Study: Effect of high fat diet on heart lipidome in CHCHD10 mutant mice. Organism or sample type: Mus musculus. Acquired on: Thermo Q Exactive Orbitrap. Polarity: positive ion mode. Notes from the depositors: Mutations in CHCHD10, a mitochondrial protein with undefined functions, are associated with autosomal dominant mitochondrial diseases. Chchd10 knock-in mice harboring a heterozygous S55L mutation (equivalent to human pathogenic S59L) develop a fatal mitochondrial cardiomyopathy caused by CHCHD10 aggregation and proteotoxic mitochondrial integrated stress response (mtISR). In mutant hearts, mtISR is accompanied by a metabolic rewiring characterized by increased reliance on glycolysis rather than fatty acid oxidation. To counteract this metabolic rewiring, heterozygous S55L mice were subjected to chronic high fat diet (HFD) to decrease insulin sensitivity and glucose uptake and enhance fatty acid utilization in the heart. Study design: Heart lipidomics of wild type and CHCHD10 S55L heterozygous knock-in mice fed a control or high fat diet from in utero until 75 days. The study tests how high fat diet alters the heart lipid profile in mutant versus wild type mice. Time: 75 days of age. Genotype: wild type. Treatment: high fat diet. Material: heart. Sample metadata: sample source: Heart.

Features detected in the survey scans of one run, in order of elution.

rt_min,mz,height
19.42,881.674,1.6e6
19.42,834.530,6.7e5
19.42,851.481,3.8e5
19.43,804.625,5.1e6
19.43,764.560,2.9e6
19.43,896.689,2.6e6
19.43,1161.730,1.3e6
19.43,591.498,1.0e6
19.43,632.524,7.6e5
19.43,623.503,6.9e5
19.45,895.690,2.6e6
19.45,795.509,1.7e6
19.45,628.551,1.4e6
19.45,573.488,1.3e6
19.45,708.555,9.4e5
19.45,593.512,6.8e5
19.47,832.522,3.4e6
19.47,756.582,1.6e6
19.47,846.634,1.4e6
19.49,793.630,3.6e6
19.49,629.550,1.5e6
19.49,524.576,1.0e6
19.49,914.659,9.9e5
19.49,532.411,9.1e5
19.49,680.581,8.2e5
19.49,833.586,6.5e5
19.49,682.539,6.3e5
19.49,691.583,5.9e5
19.49,834.635,5.4e5
19.51,574.491,6.0e5
19.53,391.284,8.7e5
19.53,339.289,8.6e5
19.55,676.526,4.5e6
19.55,639.496,3.0e6
19.55,531.407,2.5e6
19.55,655.469,2.0e6
19.55,722.528,1.5e6
19.55,876.644,1.1e6
19.55,848.272,1.1e6
19.55,733.557,9.5e5
19.57,960.769,6.4e6
19.57,716.595,3.7e6
19.57,748.561,2.6e6
19.57,1186.763,2.3e6
19.57,738.584,2.1e6
19.57,707.489,1.8e6
19.57,721.505,1.4e6
19.57,502.292,1.3e6
19.57,685.436,1.1e6
19.59,723.510,6.2e6
19.59,708.510,2.6e6
19.61,918.684,5.9e6
19.61,611.540,4.0e6
19.61,800.554,3.3e6
19.61,484.281,1.6e6
19.61,853.680,1.4e6
19.61,805.591,1.4e6
19.63,607.390,2.8e6
19.65,827.636,1.9e6
19.65,361.273,6.0e5
19.67,473.398,3.2e6
19.67,490.425,3.1e6
19.67,788.755,2.5e6
19.67,788.776,1.7e6
19.67,363.289,4.0e5
19.70,790.561,2.4e6
19.72,826.571,4.3e6
19.72,742.611,4.3e6
19.72,773.586,1.4e6
19.74,844.605,3.0e6
19.74,800.103,1.7e6
19.76,758.604,1.1e6
19.76,491.428,4.6e5
19.78,759.709,4.6e6
19.78,743.613,2.2e6
19.78,540.534,1.0e6
19.80,890.662,1.9e6
19.80,705.561,1.2e6
19.80,780.625,1.1e6
19.82,758.568,2.9e6
19.82,655.564,2.2e6
19.84,818.563,3.7e6
19.84,625.518,2.6e6
19.84,815.714,2.4e6
19.84,670.186,9.6e5
19.86,833.650,2.8e6
19.86,806.640,1.3e6
19.86,817.680,3.5e5
19.88,872.650,3.0e6
19.88,641.514,2.4e6
19.88,734.604,1.7e6
19.88,587.539,1.3e6
19.88,803.573,1.0e6
19.88,843.656,8.3e5
19.90,916.743,6.3e6
19.90,532.439,5.9e6
19.90,798.635,4.2e6
19.90,313.273,1.7e6
19.90,868.606,1.0e6
19.90,809.642,9.2e5
